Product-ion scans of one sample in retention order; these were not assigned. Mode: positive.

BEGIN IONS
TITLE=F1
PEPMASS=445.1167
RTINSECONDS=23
429.1164 100
341.1183 17
427.8229 13
426.9747 12
385.0511 7
402.6535 5
364.8279 5
284.9642 5
399.1109 4
327.2736 3
371.2274 3
271.2655 3
346.8087 3
382.1719 3
401.2885 3
386.9588 3
409.4468 2
368.2997 2
372.7574 2
305.2160 2
325.3330 2
END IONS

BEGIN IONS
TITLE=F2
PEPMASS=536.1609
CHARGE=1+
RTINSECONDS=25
281.0501 100
149.0441 43
299.0606 41
326.9625 25
147.0646 18
344.9754 17
415.0352 17
341.0166 13
221.0843 9
223.0640 9
487.5548 8
225.0413 7
328.7019 6
409.8123 6
517.1366 6
124.9464 6
339.7449 5
175.0925 5
209.1047 5
216.7807 5
210.9719 5
123.0565 5
225.8850 5
127.0895 5
109.1252 4
END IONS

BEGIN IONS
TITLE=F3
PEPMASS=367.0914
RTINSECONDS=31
308.9879 100
340.0873 41
349.1908 41
285.0044 17
293.2616 10
307.3538 9
183.0308 8
321.2711 8
331.3077 8
303.2937 5
305.2434 5
285.8971 4
239.0699 4
281.9323 4
137.0320 4
306.0181 4
282.9620 4
126.8289 4
292.2729 4
345.0603 3
135.0618 3
97.1176 3
122.9823 3
315.1523 3
350.0660 3
217.1347 3
291.0429 3
255.2118 3
END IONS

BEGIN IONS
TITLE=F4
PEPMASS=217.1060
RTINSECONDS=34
199.1292 100
155.0479 89
173.0971 87
175.9261 49
128.9677 26
157.0293 22
157.9171 18
133.1216 15
158.9756 8
148.9673 7
199.9904 6
188.9663 6
174.9314 6
83.0256 5
147.1296 5
115.0402 4
165.1034 4
123.1338 4
163.2113 3
193.9671 3
125.0503 3
131.0476 3
138.0079 3
END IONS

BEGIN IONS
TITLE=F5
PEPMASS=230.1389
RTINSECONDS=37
170.0060 100
213.0905 39
188.0733 28
186.0774 21
195.1236 19
189.0961 16
157.1512 10
170.9862 9
211.9722 9
174.9430 7
89.8893 6
END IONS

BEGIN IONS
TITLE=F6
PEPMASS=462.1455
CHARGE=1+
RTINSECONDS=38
445.0781 100
443.9207 19
453.8214 10
419.0120 8
420.9547 7
402.0432 6
404.2571 6
402.9639 6
304.2260 5
436.8653 4
417.7893 4
380.7614 3
367.9376 3
434.8803 3
156.1224 3
386.9003 2
378.0059 2
361.1051 2
400.0376 2
445.7213 2
END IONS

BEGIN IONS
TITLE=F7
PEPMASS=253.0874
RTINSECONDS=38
235.1784 100
176.9973 19
217.1099 19
207.2176 18
211.0751 17
175.0372 16
194.9855 11
169.1058 9
196.2318 9
236.2017 8
192.9932 8
141.1743 8
128.9584 8
197.0205 8
59.0656 7
96.9964 7
146.9924 6
123.0227 6
208.8727 6
189.1086 5
225.0645 5
218.0660 5
179.1259 5
154.1796 5
95.0354 4
156.8272 4
154.8102 4
191.0665 3
END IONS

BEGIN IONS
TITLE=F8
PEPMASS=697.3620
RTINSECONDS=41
680.3037 100
323.3918 52
614.9387 43
679.1215 30
263.0031 27
675.7629 26
618.8938 25
654.2243 24
611.2563 20
638.7964 20
335.1053 19
612.8386 18
590.9092 16
655.7734 15
649.7554 14
599.6168 14
633.3085 14
247.1342 13
648.9471 11
637.9590 10
640.7074 8
463.2783 8
601.6677 7
665.9222 6
667.7820 6
580.7224 6
536.7175 6
635.0356 6
END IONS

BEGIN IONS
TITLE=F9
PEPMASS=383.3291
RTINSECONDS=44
365.2683 100
247.2466 33
322.9319 30
338.9390 27
366.2914 26
327.2020 23
324.1778 18
109.1362 16
339.9084 15
202.9939 14
325.0873 14
118.9378 13
173.1333 12
123.1072 12
226.1939 10
353.7297 9
309.3073 9
157.0952 9
342.8582 8
269.3109 8
253.2289 7
341.0659 7
241.2535 7
256.0914 6
281.0416 6
355.0910 6
294.9349 6
100.1152 6
END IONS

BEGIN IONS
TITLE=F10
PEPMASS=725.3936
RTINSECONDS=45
351.3109 100
708.1654 78
706.8776 50
680.7258 47
666.0477 47
333.3730 35
533.3084 30
500.9312 29
640.6481 28
679.0707 27
677.9410 27
207.1791 22
699.0390 22
639.6722 22
681.6004 20
601.5693 19
369.3030 19
585.1967 18
690.0027 18
643.8163 18
633.9864 17
540.6160 17
683.0798 17
721.7072 15
606.6069 12
612.0627 11
603.9302 10
589.9148 9
END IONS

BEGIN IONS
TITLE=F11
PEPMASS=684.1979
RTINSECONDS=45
429.0669 100
355.1574 25
341.0740 18
666.9167 13
640.8096 9
658.8857 7
624.3209 6
543.0419 6
675.3884 6
657.7595 5
445.1525 5
221.1046 5
281.0627 5
595.9996 5
433.4639 5
599.8467 4
640.1484 4
625.7767 4
418.2271 4
551.3546 4
663.2631 3
636.7685 3
625.1412 3
578.3062 3
557.6662 3
668.2828 2
567.0187 2
597.1495 2
END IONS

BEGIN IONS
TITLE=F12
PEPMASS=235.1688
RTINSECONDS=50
217.1740 100
193.1448 48
139.0446 22
177.1255 21
163.0122 21
135.1388 18
179.0890 14
191.2393 11
147.0245 10
193.9554 9
129.0290 8
215.1863 7
161.0675 7
67.0058 7
143.9844 5
165.2067 5
85.1147 5
218.2194 4
105.0769 4
171.9736 4
199.2231 4
81.0525 3
END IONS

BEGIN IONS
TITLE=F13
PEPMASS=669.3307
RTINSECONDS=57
652.0065 100
609.0680 79
650.8892 71
295.2763 63
583.9523 61
610.1732 53
625.6918 50
638.7946 42
647.9106 41
277.2029 38
340.0618 35
426.9009 27
308.8481 18
621.4143 17
628.1810 17
369.1994 16
368.3452 16
590.7322 16
509.5777 15
639.4521 15
632.9704 15
525.3307 14
519.4354 14
584.9044 14
549.2498 12
624.8406 11
406.7635 10
606.5479 9
END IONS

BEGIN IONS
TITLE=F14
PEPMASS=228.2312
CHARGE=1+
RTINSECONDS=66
211.1488 100
210.2697 87
193.2237 28
185.9943 26
164.9068 20
187.0107 13
100.0523 13
128.0664 12
183.0535 12
101.9986 12
168.9727 10
175.0735 10
201.0851 10
153.1697 9
84.9125 8
108.9908 8
184.8726 7
191.1815 7
107.0446 6
173.1768 6
122.0723 5
END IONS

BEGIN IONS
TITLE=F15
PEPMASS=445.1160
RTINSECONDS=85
429.0631 100
427.0542 15
384.8979 12
385.8944 9
360.0436 7
361.1229 6
382.9661 5
362.9522 5
395.4662 4
341.0887 4
369.3790 4
404.1031 4
389.2427 3
400.8500 3
437.0163 3
418.9526 3
402.9967 3
335.3232 3
408.8541 3
422.0789 3
344.0649 2
410.1886 2
END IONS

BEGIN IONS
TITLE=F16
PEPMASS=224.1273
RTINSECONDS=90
207.2143 100
206.1578 90
165.0965 35
162.0681 32
182.1032 15
154.0303 15
205.1309 13
189.0167 11
183.0260 10
178.0290 10
117.9843 10
138.9357 7
132.0862 6
165.9169 6
109.9793 6
198.8880 6
150.1083 5
118.9743 5
END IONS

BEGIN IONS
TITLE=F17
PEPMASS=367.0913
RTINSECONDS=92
308.9461 100
340.0668 26
348.7647 16
349.4266 16
307.2528 10
322.9539 9
221.1534 4
289.1988 4
207.1750 4
239.2157 4
350.7077 4
225.0909 4
282.9839 3
184.9003 3
264.1617 3
240.2701 2
306.1835 2
313.1950 2
179.9617 2
249.8884 2
212.2165 2
217.1943 2
296.0665 2
END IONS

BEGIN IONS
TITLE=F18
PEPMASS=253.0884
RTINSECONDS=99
235.1764 100
217.2139 23
195.0659 16
211.0504 15
197.0189 10
193.2041 9
120.9597 7
81.0513 6
236.1400 6
126.9802 6
59.0123 5
133.1049 5
103.0574 5
111.1153 5
179.1678 5
168.8223 4
196.0199 4
137.0143 4
123.0705 3
97.0283 3
178.1069 3
165.1197 3
119.0866 3
109.0016 3
147.0235 2
157.0562 2
152.9958 2
END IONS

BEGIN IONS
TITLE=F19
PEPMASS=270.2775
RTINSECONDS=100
253.2377 100
252.2196 77
206.8944 34
186.0500 22
235.1292 20
198.9577 14
254.2403 12
225.2259 11
178.1392 11
242.2160 10
128.9406 9
158.1095 9
116.1026 7
229.0467 7
234.2276 6
211.1325 6
238.0646 5
141.0997 5
104.0226 5
187.1219 5
114.0391 5
209.2097 4
216.2168 4
133.0652 4
210.1122 4
149.0963 3
182.1866 3
136.9498 3
END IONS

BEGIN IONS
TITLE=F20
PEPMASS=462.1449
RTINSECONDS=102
445.1604 100
444.0885 29
402.9891 19
427.4079 9
418.1019 8
417.0170 7
436.9131 7
420.8315 6
401.9117 5
400.0547 5
377.0405 5
404.8763 4
452.2876 4
389.9345 3
289.2016 2
429.4247 2
387.9382 2
380.8564 2
141.1266 2
418.9535 2
434.9925 2
306.1942 2
END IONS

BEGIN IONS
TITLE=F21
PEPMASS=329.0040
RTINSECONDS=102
253.0049 100
251.0522 57
311.2115 26
174.9907 18
177.0429 9
209.2344 7
196.9275 6
187.1025 6
284.9516 5
312.0043 4
269.1510 4
286.9743 3
270.0606 3
254.0475 3
244.9125 3
292.2661 3
268.1192 3
267.2028 3
183.0502 3
201.0499 3
285.9432 2
141.0287 2
225.0608 2
134.0934 2
181.0432 2
END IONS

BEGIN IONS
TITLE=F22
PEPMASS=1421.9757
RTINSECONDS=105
1421.9818 100
1361.9503 15
1290.1354 10
1268.7170 7
1138.2894 5
1342.3781 5
1404.1952 4
END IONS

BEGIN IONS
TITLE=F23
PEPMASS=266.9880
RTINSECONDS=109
249.2079 100
248.2159 24
168.9955 21
231.2111 15
163.1232 12
207.0860 11
175.0194 10
193.0120 10
155.0130 10
112.9813 9
221.1402 9
137.0907 9
109.0917 9
127.0676 8
208.1273 8
237.1253 7
203.0611 7
95.0206 5
185.0272 5
152.1241 5
171.0157 5
157.1524 5
223.7503 5
197.1803 4
153.1146 4
236.1028 4
149.9557 4
209.1098 4
END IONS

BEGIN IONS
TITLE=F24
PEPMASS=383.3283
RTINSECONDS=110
365.2039 100
366.0406 35
323.1726 33
327.1568 25
300.8000 22
247.1718 17
135.1138 15
339.1844 13
284.9650 12
325.0840 12
356.8870 11
159.0651 10
339.9580 10
328.9258 10
163.1219 10
280.9886 10
297.9598 9
328.1990 9
295.1246 9
305.2863 8
251.2867 8
81.0083 8
267.2782 8
211.0750 7
224.8862 6
243.0199 5
358.2411 5
195.0898 4
END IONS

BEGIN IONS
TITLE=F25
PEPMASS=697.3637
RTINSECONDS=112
680.4817 100
679.0069 50
634.6271 30
305.3140 27
340.0573 23
268.9055 22
653.1714 22
357.2267 21
599.5552 20
587.4130 18
655.8519 16
671.8716 16
679.7927 15
624.1953 14
592.0159 13
637.8490 12
512.4679 11
476.1417 11
653.9092 11
567.4314 11
681.3421 10
575.9794 10
639.2130 9
344.9110 9
654.7892 7
505.0407 7
578.8440 7
498.4256 7
END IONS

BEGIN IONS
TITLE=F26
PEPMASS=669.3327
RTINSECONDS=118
651.1656 100
652.1872 67
583.9769 31
647.8942 31
660.1810 30
462.3299 27
568.8177 25
591.7567 25
590.7805 25
295.3354 20
625.7551 19
483.5593 19
406.8763 18
299.8852 17
643.0355 16
643.8344 16
584.7551 15
441.3802 15
610.1884 14
521.2446 13
621.0385 12
177.1587 11
434.2130 11
571.3943 10
341.2586 10
581.8702 10
639.0591 10
305.9868 10
END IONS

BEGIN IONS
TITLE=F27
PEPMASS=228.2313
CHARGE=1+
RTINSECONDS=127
211.1675 100
193.2426 82
210.1105 49
187.0363 44
151.0205 23
157.0878 23
144.1733 16
88.0482 13
199.1890 12
172.0015 10
74.0047 9
102.0013 8
151.9761 6
142.0129 5
136.0262 3
END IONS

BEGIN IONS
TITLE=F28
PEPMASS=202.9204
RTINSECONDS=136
128.9530 100
142.1588 12
202.9211 11
161.9659 6
END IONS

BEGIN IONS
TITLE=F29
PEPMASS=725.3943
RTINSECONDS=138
707.0340 100
351.3898 74
708.1373 54
595.9556 29
631.6235 29
662.8315 28
642.8137 27
683.5331 25
663.9805 24
611.9388 22
635.8738 21
703.2818 20
340.0548 20
576.8706 19
286.0144 19
668.1193 16
365.3291 16
680.9059 16
616.5075 16
536.9578 16
682.4956 15
621.2092 15
627.6943 15
569.3641 14
440.7257 14
667.3369 13
410.0157 12
694.2325 12
END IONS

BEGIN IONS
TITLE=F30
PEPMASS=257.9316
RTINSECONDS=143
241.2245 100
240.0328 66
239.2509 16
217.0324 14
221.1819 14
212.1694 11
121.0861 10
135.0132 10
223.1833 8
230.1784 7
185.1326 6
171.1025 6
234.9505 6
137.1430 5
213.8669 4
165.1045 4
197.1700 4
197.8488 4
204.1285 4
161.1484 3
215.9600 2
END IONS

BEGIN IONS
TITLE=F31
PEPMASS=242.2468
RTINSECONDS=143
224.0587 100
197.8804 59
225.1030 48
200.9872 34
182.9976 20
183.9625 20
147.0079 15
162.9317 14
154.9733 11
185.0969 11
129.8603 10
199.9515 8
211.0333 8
82.9996 7
70.0516 6
152.0277 6
97.0862 5
110.0146 4
124.0895 4
213.9728 3
END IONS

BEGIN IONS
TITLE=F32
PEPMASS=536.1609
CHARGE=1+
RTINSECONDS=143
281.0502 100
415.0351 43
299.0606 43
149.0445 37
326.9657 17
147.0648 16
221.0852 14
341.0168 14
223.0593 7
359.0314 7
466.8923 7
344.9746 6
144.9251 6
393.8472 5
482.0084 5
347.7107 5
276.8024 5
289.0845 5
128.9810 5
345.6802 5
97.8531 5
END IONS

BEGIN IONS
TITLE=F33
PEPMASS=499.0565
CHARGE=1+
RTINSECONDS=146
480.7468 100
481.8643 40
454.6892 33
439.0481 32
418.9213 28
416.8573 23
455.7120 20
366.0619 18
456.9875 18
322.7779 14
437.9968 14
489.8775 12
413.9057 10
467.5043 9
201.1645 9
491.4445 9
299.2210 8
423.0566 8
472.7568 7
297.2519 6
431.2481 6
429.1547 6
339.1602 6
443.1114 5
342.1665 5
385.0661 5
199.0740 5
434.6989 5
END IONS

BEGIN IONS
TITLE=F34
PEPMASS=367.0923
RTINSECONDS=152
309.0471 100
349.3277 42
340.1405 38
322.9293 15
308.1550 13
307.1741 10
331.3084 9
325.8745 7
239.1092 7
316.2934 6
287.1718 6
151.0701 6
305.2986 5
167.0892 5
311.0860 5
109.0877 5
142.9172 5
340.8423 5
213.2716 4
332.1724 4
323.8533 4
175.0628 4
282.0325 4
338.8438 4
264.7831 3
283.0361 3
275.2674 3
269.0238 3
END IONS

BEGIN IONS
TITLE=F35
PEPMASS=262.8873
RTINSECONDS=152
164.9201 100
262.8868 49
142.9382 31
128.9530 11
104.9915 8
245.2244 7
121.0995 4
248.7657 4
103.0317 3
190.9753 3
252.8110 3
END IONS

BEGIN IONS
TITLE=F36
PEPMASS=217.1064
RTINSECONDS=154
155.0167 100
173.0931 98
199.0929 87
175.9012 60
157.0473 22
158.0760 21
129.0255 18
200.1607 11
111.0951 11
135.1551 7
83.0874 6
193.9214 5
133.1138 5
155.8254 3
173.9026 2
114.0003 2
END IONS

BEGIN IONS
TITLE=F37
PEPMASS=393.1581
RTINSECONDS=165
337.0718 100
384.9206 67
375.3415 67
384.1321 56
376.2733 22
331.1968 15
148.9812 15
281.1306 14
361.2197 13
333.1330 13
357.0974 10
199.0362 9
365.2468 9
348.2043 8
349.1295 7
280.1530 7
151.0365 7
181.1241 7
168.9163 6
329.2855 6
308.1924 6
154.9347 6
203.0047 6
368.8724 6
187.2034 6
335.2597 5
123.0972 5
195.0266 5
END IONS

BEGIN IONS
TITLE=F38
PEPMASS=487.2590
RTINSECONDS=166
478.7016 100
469.4807 48
470.4106 34
479.3388 24
431.3073 11
452.2786 8
293.1496 7
443.3461 6
472.1248 5
300.9315 4
442.5026 4
477.7668 3
441.3413 3
309.2623 3
444.3339 3
426.3272 3
423.3019 2
327.8590 2
455.2727 2
369.2093 2
460.0298 2
END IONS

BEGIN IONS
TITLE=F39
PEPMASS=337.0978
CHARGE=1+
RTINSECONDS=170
161.9986 100
176.0150 69
219.0264 58
319.2309 34
161.0618 23
160.0112 20
177.0538 18
178.1606 12
217.0599 10
222.0403 9
309.2431 8
235.1747 7
291.1245 7
320.2062 5
218.1314 4
163.1172 4
288.2616 3
257.2719 3
213.1438 3
305.2047 2
222.8130 2
END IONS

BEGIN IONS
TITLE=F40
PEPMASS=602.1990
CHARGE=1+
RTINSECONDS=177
268.0458 100
585.3922 33
567.4005 29
584.5978 14
135.9243 10
215.1339 5
420.1646 4
407.2412 3
556.5858 2
364.9151 2
418.1057 2
END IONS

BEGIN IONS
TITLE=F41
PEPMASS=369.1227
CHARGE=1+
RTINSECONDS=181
162.0379 100
219.0583 44
160.0421 44
337.1017 27
161.0459 25
222.0365 15
217.0632 13
218.0669 13
116.0701 9
176.0700 9
208.0959 8
336.1079 7
234.0569 6
202.0314 6
319.0898 6
236.0517 6
221.0453 5
220.0415 5
116.0327 5
136.0613 5
203.0809 5
91.0537 4
90.0544 3
177.0733 3
114.0364 3
209.0999 2
END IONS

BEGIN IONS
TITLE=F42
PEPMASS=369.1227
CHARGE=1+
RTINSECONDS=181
161.9359 100
159.9377 34
160.9513 27
337.1012 23
208.0210 19
351.1455 6
233.9484 6
210.0675 5
209.0122 5
115.9745 3
336.0790 2
END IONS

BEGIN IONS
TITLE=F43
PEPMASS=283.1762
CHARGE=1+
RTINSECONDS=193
177.0597 100
133.0247 89
89.0604 57
195.0705 21
265.1437 20
239.0862 15
221.0888 11
266.2395 5
247.2096 4
248.2162 2
END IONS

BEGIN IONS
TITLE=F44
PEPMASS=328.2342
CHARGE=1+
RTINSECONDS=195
255.1423 100
283.2018 57
311.2423 57
132.9946 42
195.0604 42
197.0202 39
137.0009 34
183.0514 33
181.0864 29
254.1627 27
310.1949 24
133.9619 21
123.0008 20
178.0108 18
281.0799 18
177.0835 17
252.0685 15
268.1566 15
253.0063 14
247.1223 13
222.1831 12
239.0375 11
196.0416 11
240.1598 11
246.1385 11
138.0043 11
271.1686 9
284.1992 9
END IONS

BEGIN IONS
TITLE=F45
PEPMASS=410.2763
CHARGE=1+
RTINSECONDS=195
204.0060 100
247.0911 11
328.0614 9
104.9918 5
202.0080 5
296.1545 4
246.0798 3
311.1350 3
246.1192 3
176.0653 3
186.9950 3
252.0598 2
278.1439 2
176.0412 2
336.1837 2
END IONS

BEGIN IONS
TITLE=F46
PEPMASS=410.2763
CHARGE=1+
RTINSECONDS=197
329.0920 100
247.0104 49
328.0033 44
268.9008 24
203.9942 22
392.3169 20
393.3551 19
350.1965 19
351.2282 12
246.0043 11
323.1607 10
244.9927 10
353.3025 10
279.2042 8
293.2414 8
270.0023 7
181.0406 7
209.1622 6
352.3335 6
267.1111 6
239.1880 6
337.2404 5
249.1913 5
321.3712 4
349.3089 4
305.2018 4
178.9790 4
296.1966 4
END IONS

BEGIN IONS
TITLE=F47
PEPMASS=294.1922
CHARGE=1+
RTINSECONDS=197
128.9530 100
212.0367 36
129.9564 25
236.0972 15
235.0935 14
294.1937 14
211.0329 9
235.1303 4
219.9803 3
261.0021 3
197.8615 3
236.1302 3
END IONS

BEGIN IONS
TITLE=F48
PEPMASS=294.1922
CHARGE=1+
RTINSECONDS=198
212.0053 100
128.8836 50
237.0470 50
236.1502 48
277.1209 40
276.2718 24
249.2526 16
129.8313 16
235.1325 14
211.0184 13
181.0701 11
234.1446 10
122.9549 9
206.0769 8
213.0600 8
179.1210 7
202.1926 7
159.9763 7
193.0287 6
130.9827 6
170.0388 6
265.1425 6
218.1184 5
266.0946 5
259.2191 5
187.1110 5
233.1898 5
251.2174 5
END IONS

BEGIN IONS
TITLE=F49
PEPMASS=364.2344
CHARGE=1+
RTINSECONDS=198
128.9530 100
203.0518 60
185.0413 31
160.0340 25
104.9917 14
200.0654 6
143.0311 5
176.0651 4
200.0261 4
244.0788 4
282.0779 4
105.9953 3
347.1786 3
305.1340 2
END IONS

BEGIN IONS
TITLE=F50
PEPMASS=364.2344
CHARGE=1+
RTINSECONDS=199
281.9944 100
184.9833 49
203.0003 43
128.9330 41
283.0075 36
307.2511 21
347.1023 13
346.2534 8
247.0887 7
308.1674 7
305.1192 7
280.9756 6
265.0444 6
304.1120 5
277.1731 5
235.0889 4
209.1880 3
306.2286 3
321.2252 3
176.0681 3
244.1063 3
329.1728 2
251.2328 2
219.8758 2
END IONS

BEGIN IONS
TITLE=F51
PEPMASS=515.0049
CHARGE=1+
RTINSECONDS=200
186.9947 100
268.9973 46
104.9917 32
END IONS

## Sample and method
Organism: Homo sapiens
Instrument: LTQ Orbitrap Velos
Treatment: MERS-CoV delta16 mutant infection
Method: lipidomics, positive mode
Material: Calu-3 2B4 cells
Time: 0 hours
Dataset: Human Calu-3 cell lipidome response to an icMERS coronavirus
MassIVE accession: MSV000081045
